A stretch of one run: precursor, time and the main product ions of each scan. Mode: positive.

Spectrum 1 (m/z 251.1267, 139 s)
- LARGE [above 15% of base peak]: 95.0093	122.0718	155.0512	162.9631	176.0665	185.0809	186.0568	197.0737	208.1403	217.1097	218.1050	221.0954	251.1255
- SMALL [below 15%]: 189.1644

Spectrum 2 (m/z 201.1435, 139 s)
- LARGE [above 15% of base peak]: 99.0474	125.0249	132.0961	140.0474	153.0923	169.0501	169.9881	181.1250	183.9779	199.0651	199.0944	199.1493	199.1774	201.1427

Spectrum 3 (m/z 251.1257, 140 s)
- LARGE [above 15% of base peak]: 117.0432	131.0096	133.0929	147.0826	151.0699	188.9864	192.0437	203.0722	219.0582	239.1332	249.1424	251.1257
- SMALL [below 15%]: 164.1261	209.1089

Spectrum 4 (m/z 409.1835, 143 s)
- LARGE [above 15% of base peak]: 123.0434	157.9816	201.1285	212.1329	234.9904	257.0862	279.1363	310.9399	348.0882	350.1706	367.1298	393.0915	407.2318	409.1867

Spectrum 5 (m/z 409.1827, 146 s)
- LARGE [above 15% of base peak]: 111.0693	136.0785	147.0705	201.0862	279.1464	350.1744	360.2452	391.2274	393.2613	402.9061	403.8174	406.8786	407.1195	409.1851

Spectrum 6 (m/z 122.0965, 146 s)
- LARGE [above 15% of base peak]: 106.0516	122.0962
- SMALL [below 15%]: 112.0467

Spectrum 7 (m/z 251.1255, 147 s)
- LARGE [above 15% of base peak]: 86.0998	98.0300	205.0938	251.1248
- SMALL [below 15%]: 140.1100	143.0510	144.9855	161.0254	177.0026	184.1453	204.0832	219.0083	232.0679	234.1249

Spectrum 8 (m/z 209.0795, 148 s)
- LARGE [above 15% of base peak]: 99.0435	113.9614	135.0865	145.1007	149.0612	149.0961	153.1121	166.0903	169.1228	207.0909	207.1454	209.0794
- SMALL [below 15%]: 107.1345	164.8461

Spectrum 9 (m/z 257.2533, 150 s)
- LARGE [above 15% of base peak]: 109.1066	110.0712	133.1045	137.0610	156.0789	167.9136	183.0989	191.0716	197.0738	212.9948	224.0855	239.1456	243.2223	257.2530

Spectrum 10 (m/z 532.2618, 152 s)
- LARGE [above 15% of base peak]: 136.0782	167.0687	185.9971	187.0653	247.2988	267.1112	270.1395	324.1533	351.1397	385.2123	415.2876	429.6573	437.2230	465.2096

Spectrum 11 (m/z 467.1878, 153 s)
- LARGE [above 15% of base peak]: 154.0935	176.1485	179.0710	209.0764	223.1032	224.1776	242.1183	280.1180	283.1573	324.1136	419.2144	434.6506	465.2566	467.1882

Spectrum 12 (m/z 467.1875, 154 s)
- LARGE [above 15% of base peak]: 467.1877
- SMALL [below 15%]: 120.9705	129.0669	136.0502	162.0674	167.8361	213.1166	240.1374	247.1390	365.1608	381.0362	407.7258	449.1825	465.1149

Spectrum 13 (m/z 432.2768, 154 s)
- LARGE [above 15% of base peak]: 190.9613	219.1347	243.1258	280.0780	327.2022	349.0988	368.0874	371.1061	374.8921	384.2128	389.1084	415.2503	425.1805	432.2820

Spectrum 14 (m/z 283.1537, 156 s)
- LARGE [above 15% of base peak]: 113.9783	124.9960	135.1161	164.8179	179.1191	230.9777	247.1017	249.0765	257.2431	260.0914	266.1429	281.1356	283.1528
- SMALL [below 15%]: 139.0871

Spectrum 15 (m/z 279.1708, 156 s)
- LARGE [above 15% of base peak]: 93.0736	103.0543	107.0747	134.9754	152.0328	179.0072	180.8305	192.0055	221.0274	236.0656	237.1094	245.2375	255.9452	277.1185

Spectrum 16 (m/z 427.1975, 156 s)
- LARGE [above 15% of base peak]: 168.8898	184.0762	223.0736	265.1454	266.1409	267.1223	311.1542	385.1407	386.9604	411.2540	418.8521	421.0054	422.2272	425.1498

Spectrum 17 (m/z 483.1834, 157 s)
- LARGE [above 15% of base peak]: 138.0641	167.1202	239.0933	323.1243	414.6553	483.1791
- SMALL [below 15%]: 109.0691	137.0575	282.1404	285.2141	354.1970	407.7544	417.4400	481.2887

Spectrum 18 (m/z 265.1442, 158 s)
- LARGE [above 15% of base peak]: 98.0615	131.0916	163.1207	174.0627	177.0900	185.1080	187.0763	191.0743	191.1018	193.0684	203.0638	203.1035	209.0314	214.0155

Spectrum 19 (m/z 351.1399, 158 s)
- LARGE [above 15% of base peak]: 112.9904	151.0944	159.0867	170.8923	193.1431	272.1155	278.9037	279.0201	293.2183	294.0708	314.2688	349.1474	349.2404	351.1448

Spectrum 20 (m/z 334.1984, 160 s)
- LARGE [above 15% of base peak]: 109.0732	116.0758	160.1336	215.0794	215.1265	237.0665	247.1642	252.1134	269.1623	295.1126	316.0918	319.2914	325.8215	334.1970

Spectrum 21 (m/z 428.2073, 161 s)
- LARGE [above 15% of base peak]: 116.0399	117.0303	129.0715	143.1152	151.0063	300.1220	367.0803	374.6765	387.0816	421.5036	426.2114	426.2812	426.4415	428.2081

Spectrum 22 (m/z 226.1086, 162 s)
- LARGE [above 15% of base peak]: 113.9634	119.0867	123.1153	141.0916	157.9941	165.0873	169.0605	178.0154	187.1197	189.1315	195.1256	198.9864	207.1623	224.0913

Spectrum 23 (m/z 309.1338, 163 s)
- LARGE [above 15% of base peak]: 133.0883	135.0817	174.0022	175.0986	177.0872	194.9866	203.9836	217.0393	234.0761	239.9432	273.1472	275.1936	307.1107	309.1309

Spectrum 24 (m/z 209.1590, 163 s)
- LARGE [above 15% of base peak]: 110.0356	119.0889	121.0690	129.0217	151.1091	163.0723	167.9805	179.0631	181.0526	189.0576	189.0904	193.1181	193.1540	207.1022

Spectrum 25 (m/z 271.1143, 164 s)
- LARGE [above 15% of base peak]: 133.0654	160.1427	165.0223	179.0791	184.0993	209.1090	211.0971	231.1047	237.1155	243.2252	247.1048	251.1002	269.1300	271.1139

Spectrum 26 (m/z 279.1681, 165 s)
- LARGE [above 15% of base peak]: 99.0454	103.0543	105.0742	120.0769	128.9833	131.0073	163.1157	173.0506	177.8429	191.0000	206.1324	207.1022	233.0876	255.0322

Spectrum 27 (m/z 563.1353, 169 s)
- LARGE [above 15% of base peak]: 133.0265	142.0650	183.1179	267.1583	293.0788	320.1101	339.0987	394.1857	503.3043	515.5806	526.4968	544.3010	561.4912	563.1373

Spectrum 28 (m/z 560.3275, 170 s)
- LARGE [above 15% of base peak]: 137.0573	181.0503	202.8739	265.1613	268.1870	274.8835	283.1809	301.1122	343.1045	460.1584	471.7270	543.3022	543.3657	560.3194

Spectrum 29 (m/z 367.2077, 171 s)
- LARGE [above 15% of base peak]: 129.9911	140.0817	178.0898	201.1266	210.0944	235.1095	251.1538	284.0524	302.9938	326.0732	365.1375	365.1694	365.6671	367.2071

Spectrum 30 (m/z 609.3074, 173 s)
- LARGE [above 15% of base peak]: 459.2406	607.2433	609.3057
- SMALL [below 15%]: 133.0883	239.0592	306.0880	344.2558	353.1525	365.1343	365.9562	367.7821	385.6927	498.6577	607.3408

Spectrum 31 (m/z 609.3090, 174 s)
- LARGE [above 15% of base peak]: 602.9746	607.2390	609.3049
- SMALL [below 15%]: 132.1075	235.0545	249.1393	319.0852	332.1493	441.1978	460.0771	469.6629	495.0513	505.1719	531.1736

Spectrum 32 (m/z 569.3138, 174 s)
- LARGE [above 15% of base peak]: 569.3171
- SMALL [below 15%]: 156.1161	174.0495	190.9999	197.1016	217.1332	268.1055	333.3255	388.1513	438.1848	473.9685	499.8674	525.5103	554.2939

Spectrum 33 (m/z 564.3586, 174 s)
- LARGE [above 15% of base peak]: 131.9772	133.0884	149.0562	177.1111	195.1201	263.3270	352.1772	425.9280	459.2024	475.0827	481.3453	505.1316	547.3384	564.3613

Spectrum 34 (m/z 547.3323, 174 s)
- LARGE [above 15% of base peak]: 124.0034	173.0637	177.1138	191.0770	249.1424	263.1494	341.0399	386.1308	441.2688	509.1697	509.9874	545.1530	545.1981	547.3376

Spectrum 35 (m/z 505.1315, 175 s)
- LARGE [above 15% of base peak]: 502.1124	505.1305
- SMALL [below 15%]: 95.0869	112.0404	171.0744	181.0508	189.0986	195.1784	243.1352	291.1261	291.9688	314.3075	326.1880	474.0811

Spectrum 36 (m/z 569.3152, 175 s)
- LARGE [above 15% of base peak]: 549.3429	569.3134
- SMALL [below 15%]: 136.0781	151.0455	169.1044	392.2949	396.1792	505.7803	508.0655	508.8643	525.1134	526.5007	563.0479	567.5810

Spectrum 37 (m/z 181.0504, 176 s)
- LARGE [above 15% of base peak]: 141.9599	149.0295	181.0511
- SMALL [below 15%]: 97.0276	107.0850	108.0168	121.0690	121.0975	125.0583	153.0504	163.9936	164.0420	165.1220	179.0871

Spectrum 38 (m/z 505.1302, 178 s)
- LARGE [above 15% of base peak]: 209.1535	505.1338
- SMALL [below 15%]: 125.1095	133.1072	193.1154	195.1812	209.1291	210.1598	232.0799	255.2802	343.0421	365.2295	442.3230	443.2569

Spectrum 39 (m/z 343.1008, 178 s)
- LARGE [above 15% of base peak]: 125.9903	153.0676	163.0774	167.0301	181.0509	182.0522	184.0426	185.1161	259.9951	284.0992	307.0797	325.0917	341.1959	341.2678

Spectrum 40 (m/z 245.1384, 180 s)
- LARGE [above 15% of base peak]: 125.0940	135.0055	135.0795	167.1409	171.1006	172.1095	189.1152	191.1019	200.1055	204.0492	211.1296	227.1705	243.2906	245.1387

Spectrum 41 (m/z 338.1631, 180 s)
- LARGE [above 15% of base peak]: 113.9529	138.0377	144.9760	198.0697	240.3043	242.9958	244.1294	279.1964	303.1914	307.1687	316.0673	329.1712	336.1768	338.1649

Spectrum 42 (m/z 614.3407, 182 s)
- LARGE [above 15% of base peak]: 137.0620	181.0527	181.0982	185.0945	207.1051	267.1726	281.1551	376.0841	420.2463	441.2230	443.1564	445.7494	547.2183	602.7256

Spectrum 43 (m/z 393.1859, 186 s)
- LARGE [above 15% of base peak]: 113.0898	132.1052	155.0784	194.0623	227.0474	257.0735	309.0968	319.0922	319.1171	346.3008	373.1948	377.8845	391.1762	393.1883

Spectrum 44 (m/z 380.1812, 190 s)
- LARGE [above 15% of base peak]: 133.0839	133.9623	150.0663	210.1234	215.0387	219.1586	241.1376	248.1369	261.0585	275.1476	330.1360	341.9007	361.2396	373.2077

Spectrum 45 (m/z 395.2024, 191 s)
- LARGE [above 15% of base peak]: 167.0765	348.9988	369.4522	375.2608	393.1862	395.2023
- SMALL [below 15%]: 160.1075	169.0942	201.1315	203.0440	205.1252	265.1420	274.1153	303.6767

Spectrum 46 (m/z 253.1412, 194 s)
- LARGE [above 15% of base peak]: 192.0714	233.0664	251.1286	253.1401
- SMALL [below 15%]: 98.9781	172.9751	193.1292	207.1080	217.1156	219.2056	227.0564	235.0698	251.0371	251.1598

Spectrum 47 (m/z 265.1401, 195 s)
- LARGE [above 15% of base peak]: 109.1044	131.0506	145.1005	155.1082	167.0713	191.1018	213.0354	229.1442	247.1643	249.1467	265.1415
- SMALL [below 15%]: 103.0401	212.9367	213.1313

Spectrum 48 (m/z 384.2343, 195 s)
- LARGE [above 15% of base peak]: 146.0947	155.0998	177.1126	195.1222	199.1269	221.1378	263.1236	276.1255	287.1736	349.1405	381.2286	382.1880	382.2168	384.2325

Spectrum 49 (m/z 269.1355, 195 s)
- LARGE [above 15% of base peak]: 93.0679	97.0669	111.0840	153.0578	167.1067	189.9618	209.1180	213.1400	221.0570	231.1350	249.1541	267.1152	267.1567	269.1362

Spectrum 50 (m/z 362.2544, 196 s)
- LARGE [above 15% of base peak]: 121.1063	163.0698	182.8755	216.1168	230.1437	233.1925	271.1460	285.1671	305.2184	313.1197	326.2285	329.0880	343.0828	360.2453

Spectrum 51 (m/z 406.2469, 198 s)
- LARGE [above 15% of base peak]: 93.1101	95.0501	152.0426	167.0713	177.1113	231.0987	243.1555	336.1255	360.0791	363.7174	392.4685	397.2179	399.1996	406.2477

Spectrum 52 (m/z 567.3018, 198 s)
- LARGE [above 15% of base peak]: 283.1709	286.1694	292.1491	323.1615	324.1748	358.1443	556.3010	556.8051	560.5480	564.2783	564.8104	565.2035	565.2972	567.3004

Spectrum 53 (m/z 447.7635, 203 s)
- LARGE [above 15% of base peak]: 111.0736	149.0563	218.1022	237.1096	307.1373	314.1454	375.1277	394.0829	403.1101	405.1024	427.2189	428.2520	437.2774	440.2580

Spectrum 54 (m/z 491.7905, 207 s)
- LARGE [above 15% of base peak]: 176.1141	232.1316	233.0786	245.1254	428.7545	471.1912	475.3301	479.2345	481.2946	483.2787	484.2841	484.7967	489.3183	491.7943

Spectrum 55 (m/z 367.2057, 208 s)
- LARGE [above 15% of base peak]: 251.1266	265.1366	307.1477	309.0515	322.0714	365.1472	365.1912	367.2045
- SMALL [below 15%]: 119.0890	261.1549	285.7723	290.1050	309.1643	343.1455

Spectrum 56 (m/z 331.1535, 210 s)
- LARGE [above 15% of base peak]: 119.0478	123.0462	153.0530	158.0670	168.0865	211.0751	219.1351	221.0690	234.0641	255.0642	255.1024	271.0990	285.1101	315.0633

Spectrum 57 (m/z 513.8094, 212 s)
- LARGE [above 15% of base peak]: 102.0708	133.0857	177.1117	199.1198	221.1377	243.1539	266.1767	288.1288	450.2735	479.2582	494.7991	502.8353	510.9318	511.2647

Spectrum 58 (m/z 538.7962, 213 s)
- LARGE [above 15% of base peak]: 133.0849	176.0797	193.0518	243.1502	340.2025	383.1878	402.1595	441.7707	489.4701	493.8034	494.6750	510.0035	536.3130	537.2084

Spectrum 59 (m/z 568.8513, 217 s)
- LARGE [above 15% of base peak]: 115.0561	210.1176	239.1428	295.1746	309.2058	351.2671	408.1609	507.1491	527.3102	533.3140	548.9988	560.8370	565.5829	568.8550

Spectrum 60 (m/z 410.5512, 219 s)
- LARGE [above 15% of base peak]: 109.0651	177.1138	188.1068	200.9568	208.1348	225.1236	237.1281	271.1647	377.1969	381.2313	385.1973	391.2674	393.2185	403.2203

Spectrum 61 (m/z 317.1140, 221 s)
- LARGE [above 15% of base peak]: 107.0501	123.0811	194.9785	213.0995	249.0768	251.0973	255.2264	257.0898	283.1644	284.1163	294.0609	300.1980	310.0672	317.1133

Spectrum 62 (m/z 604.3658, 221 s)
- LARGE [above 15% of base peak]: 221.1312	230.0382	243.1324	245.0664	256.1556	315.1588	331.2001	371.1911	458.1459	475.2567	530.8256	576.6451	599.9540	604.3586

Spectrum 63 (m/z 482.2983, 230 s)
- LARGE [above 15% of base peak]: 107.0892	168.1095	221.1372	243.1470	249.1488	308.9081	313.1972	317.7039	342.2024	461.2391	473.8734	477.2673	479.2999	480.3461

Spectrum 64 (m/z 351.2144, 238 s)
- LARGE [above 15% of base peak]: 351.2126
- SMALL [below 15%]: 159.9842	167.1049	177.0875	204.0720	207.8449	218.0347	237.1127	278.9871	294.0029	308.6670	315.1764	321.2614	333.2096

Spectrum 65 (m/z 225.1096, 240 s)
- LARGE [above 15% of base peak]: 111.0401	123.0856	127.0785	139.0098	140.9949	182.9834	185.0974	185.9838	191.1818	196.1670	207.0280	213.1025	223.0903	225.1076

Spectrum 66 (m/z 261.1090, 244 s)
- LARGE [above 15% of base peak]: 128.0741	135.0147	145.0670	184.9862	249.1269	259.0834	261.1066
- SMALL [below 15%]: 130.0615	158.0968	189.1699	223.1391	242.1124

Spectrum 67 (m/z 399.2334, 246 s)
- LARGE [above 15% of base peak]: 147.0417	165.0583	211.1373	235.1708	236.1759	266.1834	337.1154	339.2198	379.2365	379.2830	388.2341	393.1355	397.2219	399.2374

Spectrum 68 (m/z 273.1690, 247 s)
- LARGE [above 15% of base peak]: 143.0701	146.0491	163.1157	171.1039	177.9917	184.0644	184.0914	190.9589	211.0736	213.0414	220.0995	230.0020	271.0921	273.1655

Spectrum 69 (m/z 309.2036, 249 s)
- LARGE [above 15% of base peak]: 103.0462	135.0471	140.1076	157.9616	191.0277	211.0995	226.0470	266.1831	268.1186	285.7117	293.1501	307.1506	307.1908	309.2050

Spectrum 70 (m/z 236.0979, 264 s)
- LARGE [above 15% of base peak]: 123.0766	146.9764	155.9967	159.1544	163.0723	164.9865	199.1344	207.0535	209.0601	213.0848	227.0586	231.0956
- SMALL [below 15%]: 144.0094

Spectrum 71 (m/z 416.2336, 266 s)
- LARGE [above 15% of base peak]: 136.1640	138.0399	163.0698	165.0581	191.0742	196.0719	200.2321	211.1312	213.1109	222.1116	298.2182	307.1580	332.1203	413.7155

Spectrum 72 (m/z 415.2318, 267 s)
- LARGE [above 15% of base peak]: 171.1065	227.1310	370.1755	415.2318
- SMALL [below 15%]: 133.0793	135.1234	137.0597	181.0420	202.1970	220.0167	245.1504	262.1593	306.9176	412.6922

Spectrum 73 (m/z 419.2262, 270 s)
- LARGE [above 15% of base peak]: 139.1085	191.0746	211.0767	217.1219	235.1374	238.0086	275.1645	297.0857	327.1455	331.0989	351.1217	362.1749	399.2560	417.2106

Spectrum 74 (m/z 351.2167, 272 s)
- LARGE [above 15% of base peak]: 97.0650	107.0954	125.0985	172.1043	205.1224	227.1676	229.1185	231.1896	280.9818	317.9524	331.1927	345.3834	349.2048	351.2132

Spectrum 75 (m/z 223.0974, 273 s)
- LARGE [above 15% of base peak]: 80.9407	141.9582	167.0843	171.1215	176.0297	182.9913	190.0222	213.0908	221.0423	221.1577	221.1933	223.0984
- SMALL [below 15%]: 182.1604

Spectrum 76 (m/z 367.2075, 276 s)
- LARGE [above 15% of base peak]: 123.0458	149.0151	189.1125	205.0711	213.0501	305.7647	307.1915	330.2156	337.6673	351.1736	360.1624	365.1369	365.1871	367.2109

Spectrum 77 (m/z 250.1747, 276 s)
- LARGE [above 15% of base peak]: 189.1344	196.9733	202.1065	208.1089	216.0497	216.1345	223.0916	232.0650	233.1182	247.0424	248.1447
- SMALL [below 15%]: 216.9194

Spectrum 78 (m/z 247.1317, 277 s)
- LARGE [above 15% of base peak]: 93.0757	118.0445	123.0789	149.0928	188.1422	216.1521	228.1015	228.9920	239.1704	245.1412	247.1306

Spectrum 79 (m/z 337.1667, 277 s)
- LARGE [above 15% of base peak]: 153.0629	197.8121	254.1497	262.1788	275.0355	275.1346	275.2204	301.0503	306.1442	309.0797	310.1685	314.9539	321.2079	335.1762

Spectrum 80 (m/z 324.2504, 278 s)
- LARGE [above 15% of base peak]: 91.0535	109.1025	160.1328	162.9429	207.1053	234.0764	235.1372	251.1099	251.1982	267.1909	290.1222	291.1865	305.1782	322.0502

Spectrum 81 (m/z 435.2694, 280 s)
- LARGE [above 15% of base peak]: 180.0367	201.2277	227.1557	284.1097	293.1845	303.2055	317.2291	339.2932	396.1799	397.2581	399.1842	417.2656	433.2245	433.2561

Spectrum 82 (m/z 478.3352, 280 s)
- LARGE [above 15% of base peak]: 115.0753	137.1250	177.0290	277.1487	282.2778	286.2977	295.1541	296.1327	303.1292	305.1457	313.2116	319.2314	351.9499	419.2356

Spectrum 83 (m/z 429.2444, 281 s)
- LARGE [above 15% of base peak]: 116.9250	127.1144	205.0427	256.1971	271.1450	279.0969	319.1888	355.1419	365.1768	395.2733	413.2649	427.2275	427.2720	429.2499

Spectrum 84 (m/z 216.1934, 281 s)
- LARGE [above 15% of base peak]: 128.9903	156.1362	170.0948	174.9903	184.0942	199.0912	204.1033	214.1351	214.1584	216.1902

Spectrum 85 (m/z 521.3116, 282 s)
- LARGE [above 15% of base peak]: 123.0436	213.0764	255.1947	273.1378	301.1160	305.2153	335.1999	348.2856	451.7325	492.9377	498.4986	501.3019	506.3856	519.3020

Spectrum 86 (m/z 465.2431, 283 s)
- LARGE [above 15% of base peak]: 102.0667	137.0643	166.0979	176.1247	241.1565	251.1224	259.0849	267.1452	332.2470	347.1609	447.2522	463.2702	463.3000	465.2411

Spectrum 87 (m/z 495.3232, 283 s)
- LARGE [above 15% of base peak]: 97.0042	191.1293	243.1385	255.1023	262.9784	271.0104	291.1432	404.9502	464.3179	479.3261	492.2835	493.2109	493.2739	493.3252

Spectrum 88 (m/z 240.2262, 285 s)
- LARGE [above 15% of base peak]: 107.0891	123.0479	139.1176	184.1750	191.0055	208.1145	211.1053	221.0008	221.0363	227.8338
- SMALL [below 15%]: 78.0397	208.8214

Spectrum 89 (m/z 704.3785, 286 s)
- LARGE [above 15% of base peak]: 105.0702	117.0584	135.0818	146.0925	177.1127	199.1185	319.1777	324.1891	382.8684	387.1640	445.1949	461.2049	552.3092	682.3066

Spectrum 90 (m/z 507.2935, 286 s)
- LARGE [above 15% of base peak]: 151.1116	237.8793	247.0485	287.1601	295.1571	298.0705	351.1808	371.1486	400.7639	429.2532	431.2070	464.3087	505.2890	505.3498

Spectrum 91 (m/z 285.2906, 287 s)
- LARGE [above 15% of base peak]: 106.0865	223.1421	240.2297	283.1588	285.2911
- SMALL [below 15%]: 125.0940	128.9631	137.1249	158.9989	201.1541	216.0204	241.2379	274.1812	280.0151

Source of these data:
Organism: Homo sapiens
Acquired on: maXis
Study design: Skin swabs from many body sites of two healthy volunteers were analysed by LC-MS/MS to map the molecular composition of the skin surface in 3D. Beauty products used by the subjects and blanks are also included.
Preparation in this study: Moist swabs (50% ethanol), extracted in ethanol-water (1:1); reverse-phase C18 LC, ESI positive, Bruker maXis Impact MS/MS.
Extract: ethanol-water (1:1)
Material: skin swab
Clinical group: healthy
Method: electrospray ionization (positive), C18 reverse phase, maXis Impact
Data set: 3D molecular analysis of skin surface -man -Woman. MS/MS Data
